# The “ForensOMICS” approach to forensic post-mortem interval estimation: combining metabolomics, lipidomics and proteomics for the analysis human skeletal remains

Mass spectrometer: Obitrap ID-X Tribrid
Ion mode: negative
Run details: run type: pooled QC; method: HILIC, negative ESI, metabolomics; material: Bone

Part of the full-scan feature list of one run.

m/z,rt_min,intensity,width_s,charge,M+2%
511.204,2.07,8.1e4,7,-,-
524.998,2.07,6.5e4,5,-,-
451.206,2.08,2.3e5,12,-,-
647.522,2.08,1.7e5,8,1,-
581.047,2.08,1.4e5,12,1,41
641.474,2.08,1.2e5,10,-,-
625.519,2.08,9.8e4,6,-,-
395.315,2.08,9.7e4,12,-,-
1102.751,2.08,8.1e4,5,-,-
675.442,2.08,7.0e4,9,-,-
509.027,2.08,6.9e4,16,-,-
409.330,2.08,6.4e4,5,-,-
503.285,2.08,5.7e4,5,-,-
913.661,2.08,4.7e4,3,-,-
700.547,2.08,4.5e4,5,-,-
571.492,2.09,2.0e5,6,1,-
384.235,2.09,1.9e5,7,-,-
758.482,2.09,1.5e5,8,-,-
568.435,2.09,9.8e4,5,1,-
433.279,2.09,9.8e4,7,-,-
851.497,2.09,8.9e4,7,-,-
513.308,2.09,8.8e4,5,-,-
673.578,2.09,6.7e4,5,-,-
451.341,2.09,6.3e4,14,-,-
385.310,2.09,6.3e4,9,-,-
1082.780,2.09,6.3e4,5,-,-
439.268,2.09,5.7e4,11,-,-
506.287,2.09,4.5e4,6,-,-
553.125,2.10,1.1e5,6,1,-
741.455,2.10,1.1e5,7,-,-
439.340,2.10,8.5e4,7,-,-
509.286,2.10,6.7e4,5,-,-
449.041,2.10,6.6e4,13,-,-
1027.714,2.10,6.3e4,7,1,-
368.278,2.10,6.1e4,4,-,-
379.241,2.10,6.0e4,7,-,-
389.196,2.10,5.6e4,5,-,-
441.189,2.10,4.9e4,6,-,-
405.226,2.10,4.8e4,5,-,-
579.008,2.10,4.6e4,4,-,-
705.466,2.11,1.9e5,8,1,-
485.311,2.11,1.8e5,9,-,-
763.435,2.11,1.2e5,6,1,-
683.474,2.11,1.0e5,7,1,-
679.464,2.11,1.0e5,6,-,-
959.726,2.11,9.3e4,7,1,-
642.005,2.11,9.0e4,7,-,-
364.284,2.11,8.6e4,9,-,-
410.289,2.11,8.5e4,7,-,-
419.206,2.11,6.4e4,9,-,-
385.217,2.11,6.2e4,7,-,-
452.223,2.11,5.7e4,8,-,-
373.190,2.11,5.2e4,8,-,-
726.564,2.11,5.2e4,3,-,-
481.223,2.11,5.1e4,8,-,-
678.565,2.11,4.9e4,6,-,-
656.531,2.11,4.5e4,5,-,-
821.491,2.12,2.3e5,8,1,-
1011.738,2.12,2.2e5,6,1,20
378.299,2.12,2.0e5,7,1,-
613.110,2.12,1.5e5,6,1,43
641.534,2.12,1.5e5,5,1,55
704.574,2.12,1.2e5,9,1,-
1066.993,2.12,1.1e5,5,-,-
638.534,2.12,9.6e4,5,-,-
1068.769,2.12,8.9e4,3,-,-
425.203,2.12,8.5e4,9,-,-
362.253,2.12,8.5e4,7,-,-
529.373,2.12,8.4e4,10,-,-
406.257,2.12,7.6e4,5,-,-
1048.796,2.12,7.2e4,4,-,-
663.515,2.12,6.6e4,7,-,-
468.367,2.12,6.0e4,12,-,-
510.305,2.12,5.8e4,12,-,-
671.545,2.12,5.7e4,5,-,-
487.194,2.12,5.5e4,8,-,-
437.238,2.12,5.3e4,9,-,-
384.273,2.12,4.4e4,10,-,-
811.526,2.13,1.7e5,6,1,-
417.284,2.13,1.7e5,8,-,-
657.528,2.13,1.4e5,10,1,44
825.466,2.13,1.3e5,8,1,-
713.473,2.13,1.3e5,5,-,-
511.305,2.13,1.0e5,7,-,-
1079.725,2.13,9.6e4,6,-,-
908.513,2.13,8.6e4,6,1,-
666.565,2.13,7.5e4,6,-,-
912.657,2.13,7.5e4,12,1,-
759.486,2.13,7.0e4,7,-,-
409.255,2.13,6.1e4,9,-,-
421.241,2.13,5.7e4,8,-,-
675.557,2.13,5.6e4,8,-,-
931.717,2.13,5.6e4,6,-,-
477.318,2.13,5.6e4,9,-,-
929.703,2.13,5.1e4,8,-,-
937.738,2.13,4.5e4,4,-,-
452.209,2.13,4.4e4,7,-,-
411.252,2.14,6.2e4,8,-,-
553.372,2.14,5.6e4,12,-,-
751.462,2.14,5.0e4,7,-,-
665.513,2.14,4.9e4,5,-,-
862.524,2.14,4.7e4,6,-,-
893.453,2.14,4.3e4,5,-,-
429.215,2.15,1.7e5,9,1,-
395.261,2.15,1.3e5,6,-,-
556.347,2.15,1.2e5,10,-,-
625.539,2.15,1.2e5,5,1,-
585.507,2.15,6.2e4,5,-,-
723.465,2.15,6.1e4,13,-,-
664.516,2.15,5.6e4,7,-,-
670.596,2.15,5.4e4,5,-,-
667.468,2.15,5.2e4,4,-,-
870.609,2.15,5.0e4,8,-,-
493.308,2.15,4.9e4,7,-,-
1049.800,2.15,4.9e4,4,-,-
352.284,2.16,1.8e5,13,-,-
479.106,2.16,9.9e4,8,1,-
656.066,2.16,8.0e4,12,-,-
512.298,2.16,7.3e4,5,-,-
703.444,2.16,6.7e4,6,1,-
391.224,2.16,5.4e4,5,-,-
649.086,2.16,5.3e4,6,-,-
714.475,2.16,5.1e4,5,-,-
452.373,2.16,4.7e4,8,-,-
692.580,2.16,4.7e4,4,-,-
634.535,2.16,4.7e4,10,-,-
409.294,2.16,4.6e4,8,-,-
665.006,2.17,1.9e5,5,1,-
571.206,2.17,1.7e5,11,1,-
616.985,2.17,1.7e5,6,1,-
396.346,2.17,1.4e5,6,1,-
433.101,2.17,1.0e5,5,1,-
519.193,2.17,1.0e5,14,-,-
773.092,2.17,7.3e4,6,1,-
595.099,2.17,6.9e4,7,-,-
711.466,2.17,6.8e4,7,-,-
387.095,2.17,6.6e4,5,-,-
497.202,2.17,6.5e4,11,-,-
509.176,2.17,6.2e4,13,-,-
687.408,2.17,5.8e4,3,-,-
432.331,2.17,5.6e4,5,-,-
932.532,2.17,5.3e4,6,-,-
633.177,2.17,5.3e4,3,-,-
526.355,2.17,4.8e4,5,-,-
667.440,2.17,4.7e4,17,-,-
585.398,2.17,4.6e4,6,-,-
415.316,2.18,1.1e5,4,-,-
662.991,2.18,9.2e4,5,-,-
639.194,2.18,8.4e4,5,-,-
588.328,2.18,7.5e4,5,-,-
587.181,2.18,6.1e4,15,-,-
707.181,2.18,5.7e4,6,-,-
538.313,2.19,1.9e5,6,1,-
495.047,2.19,1.0e5,9,1,-
537.112,2.19,7.2e4,6,-,-
693.455,2.19,7.0e4,19,-,-
571.383,2.19,5.0e4,11,-,-
737.505,2.19,4.4e4,6,-,-
739.520,2.20,1.2e5,6,1,-
662.114,2.20,9.9e4,5,1,-
676.105,2.20,5.6e4,6,-,-
727.102,2.20,5.0e4,7,-,-
743.492,2.20,4.3e4,8,-,-
430.315,2.21,1.4e5,6,-,-
655.066,2.21,1.1e5,15,-,-
651.473,2.21,1.0e5,6,-,-
677.458,2.21,9.2e4,15,-,-
406.307,2.21,7.1e4,6,1,-
652.477,2.21,6.9e4,8,-,-
536.336,2.21,5.2e4,5,-,-
500.276,2.21,4.7e4,6,-,-
811.455,2.21,4.4e4,5,-,-
479.015,2.22,8.3e4,6,-,-
375.165,2.22,6.1e4,6,-,-
396.310,2.22,5.7e4,6,-,-
717.419,2.22,4.8e4,4,-,-
571.044,2.22,1.1e5,9,1,41
541.372,2.22,7.9e4,10,1,-
433.328,2.22,6.3e4,8,-,-
567.388,2.22,6.1e4,9,-,-
419.300,2.22,5.6e4,9,-,-
450.297,2.22,5.0e4,10,-,-
610.502,2.22,4.7e4,14,-,-
513.219,2.22,4.5e4,3,-,-
394.294,2.23,2.4e5,6,1,-
357.299,2.23,2.1e5,9,1,-
730.998,2.23,1.6e5,6,-,-
894.516,2.23,1.6e5,8,-,-
465.320,2.23,1.0e5,10,1,-
395.242,2.23,9.0e4,6,-,-
449.325,2.23,8.4e4,16,-,-
468.895,2.23,7.7e4,12,-,-
753.536,2.23,6.7e4,5,1,-
423.309,2.23,5.7e4,24,-,-
678.461,2.23,5.1e4,5,-,-
729.513,2.24,6.9e4,7,1,-
666.982,2.24,6.7e4,7,-,-
402.299,2.24,6.2e4,5,-,-
410.362,2.24,6.2e4,4,-,-
388.284,2.24,5.6e4,6,-,-
429.283,2.24,5.3e4,5,-,-
715.003,2.25,1.8e5,6,-,-
411.310,2.25,8.8e4,7,-,-
521.386,2.25,8.4e4,6,-,-
354.300,2.25,5.1e4,9,-,-
604.869,2.25,4.7e4,7,-,-
476.276,2.25,4.6e4,7,-,-
627.143,2.26,1.7e5,6,1,32
426.320,2.26,1.1e5,7,1,-
536.882,2.26,5.8e4,7,-,-
505.050,2.26,5.7e4,30,-,-
526.312,2.26,5.6e4,6,-,-
400.907,2.26,5.4e4,13,-,-
658.499,2.26,5.0e4,8,-,-
495.330,2.26,4.4e4,13,-,-
599.318,2.27,1.9e5,6,1,-
641.508,2.27,1.2e5,5,1,-
471.330,2.27,1.2e5,5,1,-
555.388,2.27,9.3e4,14,1,-
895.519,2.27,9.1e4,6,1,-
680.439,2.27,8.2e4,5,-,-
559.344,2.27,7.4e4,15,-,-
445.258,2.27,7.3e4,17,1,-
539.073,2.27,6.5e4,11,1,-
455.299,2.27,6.1e4,6,-,-
460.305,2.28,4.8e4,6,-,-
566.448,2.28,4.6e4,7,-,-
369.299,2.30,7.7e4,6,-,-
588.895,2.30,6.6e4,14,-,-
509.333,2.30,5.1e4,6,-,-
687.128,2.31,1.4e5,8,1,65
437.325,2.31,1.2e5,8,1,-
410.326,2.31,1.1e5,8,1,-
508.302,2.31,9.8e4,5,1,-
443.299,2.31,9.1e4,7,1,-
395.219,2.32,6.8e4,6,-,-
553.315,2.32,6.6e4,5,-,-
512.282,2.32,6.5e4,4,1,-
731.544,2.32,6.4e4,6,1,-
659.505,2.33,1.6e5,5,1,22
773.592,2.33,9.1e4,5,1,32
509.383,2.33,6.4e4,24,-,-
626.367,2.33,5.0e4,4,1,-
524.297,2.34,1.9e5,11,1,-
477.360,2.34,1.4e5,5,1,-
655.440,2.34,1.4e5,5,1,-
581.404,2.34,8.8e4,13,1,-
498.350,2.34,8.3e4,7,-,-
497.091,2.34,6.0e4,5,-,-
388.341,2.34,5.4e4,6,-,-
469.315,2.35,1.6e5,6,1,-
368.315,2.35,1.0e5,4,1,-
353.304,2.35,9.6e4,7,-,-
423.346,2.35,7.3e4,24,1,-
391.250,2.36,1.7e5,5,-,-
377.141,2.36,1.4e5,7,1,-
369.157,2.36,1.3e5,32,-,-
371.064,2.36,7.9e4,8,-,-
681.455,2.37,1.0e5,8,1,-
523.362,2.38,1.6e5,7,1,-
393.299,2.38,6.5e4,7,-,-
611.131,2.38,6.1e4,5,1,-
674.126,2.38,5.0e4,5,-,-
457.315,2.39,8.6e4,7,1,-
724.465,2.39,6.9e4,9,-,-
880.264,2.40,5.3e4,4,-,-
653.403,2.41,1.3e5,6,1,-
480.308,2.41,1.1e5,6,-,-
812.277,2.41,1.1e5,5,1,-
530.301,2.41,8.9e4,6,-,-
750.124,2.41,5.3e4,8,1,52
682.258,2.41,4.9e4,8,-,-
848.111,2.41,4.3e4,7,-,-
744.290,2.42,1.9e5,6,1,-
691.396,2.42,1.7e5,5,1,47
718.415,2.42,1.2e5,4,1,-
553.125,2.42,1.1e5,11,1,-
431.311,2.42,1.0e5,7,-,-
592.291,2.42,9.8e4,5,-,-
1035.659,2.42,8.3e4,4,1,-
530.368,2.42,7.3e4,7,1,-
679.475,2.42,7.3e4,10,-,-
424.341,2.42,7.2e4,3,-,-
398.326,2.42,7.0e4,10,-,-
388.297,2.42,6.6e4,5,-,-
670.286,2.42,5.1e4,4,-,-
583.455,2.42,5.0e4,5,-,-
863.585,2.42,4.6e4,8,-,-
478.312,2.43,1.1e5,4,-,-
379.320,2.43,1.1e5,5,-,-
416.282,2.43,1.1e5,6,-,-
573.450,2.43,9.3e4,10,1,-
451.292,2.43,8.2e4,4,-,-
666.529,2.43,7.7e4,4,-,-
575.298,2.43,6.4e4,4,-,-
660.279,2.43,5.6e4,6,-,-
439.353,2.43,5.5e4,6,-,-
723.105,2.43,4.7e4,8,-,-
554.440,2.43,4.7e4,11,-,-
627.481,2.43,4.7e4,7,-,-
445.328,2.43,4.4e4,7,-,-
421.104,2.43,4.4e4,4,-,-
451.341,2.44,2.1e5,10,-,-
467.336,2.44,1.7e5,8,1,-
404.291,2.44,1.6e5,8,-,-
479.372,2.44,1.3e5,8,1,-
635.335,2.44,8.8e4,7,-,-
443.347,2.44,8.4e4,5,-,-
867.617,2.44,7.5e4,14,-,-
618.351,2.44,6.7e4,17,-,-
569.065,2.44,6.3e4,7,-,-
367.284,2.44,6.1e4,5,-,-
418.307,2.44,5.7e4,5,-,-
361.273,2.44,5.4e4,11,-,-
689.392,2.44,5.4e4,8,-,-
664.513,2.44,5.3e4,11,-,-
680.478,2.44,5.2e4,9,-,-
726.605,2.44,4.7e4,6,-,-
550.482,2.44,4.6e4,4,-,-
421.330,2.44,4.5e4,10,-,-
602.368,2.45,2.1e5,5,1,19
403.156,2.45,2.1e5,4,1,-
567.460,2.45,1.7e5,8,1,-
453.357,2.45,1.5e5,5,-,-
677.552,2.45,8.5e4,4,-,-
729.513,2.45,8.0e4,4,-,-
879.617,2.45,7.4e4,12,-,-
417.335,2.45,7.0e4,4,-,-
686.427,2.45,6.8e4,13,-,-
435.346,2.45,5.5e4,21,-,-
604.456,2.45,4.5e4,10,-,-
506.323,2.45,4.5e4,4,-,-
433.101,2.45,4.4e4,6,-,-
570.450,2.45,4.4e4,5,-,-
412.341,2.46,2.3e5,7,1,-
425.325,2.46,2.2e5,6,1,-
471.331,2.46,1.8e5,6,1,-
480.334,2.46,1.3e5,5,-,-
483.328,2.46,1.2e5,10,1,-
402.312,2.46,1.0e5,5,-,-
535.398,2.46,1.0e5,12,1,-
779.552,2.46,9.7e4,4,-,-
496.435,2.46,9.7e4,5,1,-
916.632,2.46,8.3e4,5,-,-
439.206,2.46,7.8e4,5,-,-
433.188,2.46,6.5e4,4,-,-
770.305,2.46,6.2e4,6,-,-
639.410,2.46,6.0e4,14,-,-
750.480,2.46,4.5e4,5,-,-
634.332,2.47,2.4e5,7,-,-
419.255,2.47,1.9e5,5,1,-
702.319,2.47,1.3e5,7,-,-
386.281,2.47,9.3e4,4,-,-
576.427,2.47,8.1e4,8,-,-
452.344,2.47,7.9e4,10,-,-
400.341,2.47,6.3e4,5,-,-
363.289,2.47,6.2e4,5,-,-
481.350,2.47,6.0e4,12,-,-
763.444,2.47,4.9e4,2,-,-
784.564,2.47,4.4e4,6,-,-
689.446,2.48,1.7e5,7,1,-
438.393,2.48,1.3e5,5,1,-
562.248,2.48,8.5e4,4,-,-
585.490,2.48,8.3e4,4,1,-
355.320,2.48,6.7e4,6,-,-
629.452,2.48,6.0e4,5,-,-
526.865,2.48,5.8e4,6,-,-
465.302,2.48,4.8e4,8,-,-
367.085,2.48,4.7e4,7,-,-
868.621,2.48,4.7e4,12,-,-
497.346,2.49,2.3e5,7,1,-
507.440,2.49,1.7e5,2,-,-
633.486,2.49,1.6e5,3,-,-
466.301,2.49,1.0e5,3,-,-
557.455,2.49,8.8e4,2,-,-
381.274,2.49,7.2e4,7,-,-
441.193,2.49,6.3e4,4,-,-
438.267,2.49,6.2e4,4,-,-
1009.585,2.49,4.6e4,4,-,-
597.398,2.49,4.6e4,9,-,-
738.482,2.49,4.4e4,5,-,-
422.326,2.50,2.0e5,6,-,-
701.162,2.50,1.8e5,5,1,42
809.575,2.50,1.8e5,8,1,-
783.559,2.50,8.9e4,8,-,-
592.360,2.50,8.8e4,8,-,-
369.083,2.50,7.7e4,11,-,-
649.406,2.50,7.4e4,3,-,-
452.373,2.50,7.1e4,7,-,-
592.491,2.50,5.3e4,8,-,-
408.318,2.50,5.1e4,6,-,-
588.431,2.50,5.1e4,13,-,-
648.368,2.50,4.8e4,8,-,-
667.440,2.50,4.7e4,5,-,-
673.541,2.51,8.0e4,5,-,-
777.538,2.51,6.6e4,8,-,-
728.498,2.51,6.4e4,12,-,-
372.115,2.51,5.2e4,2,-,-
421.128,2.51,4.5e4,3,-,-
553.034,2.52,9.9e4,5,-,-
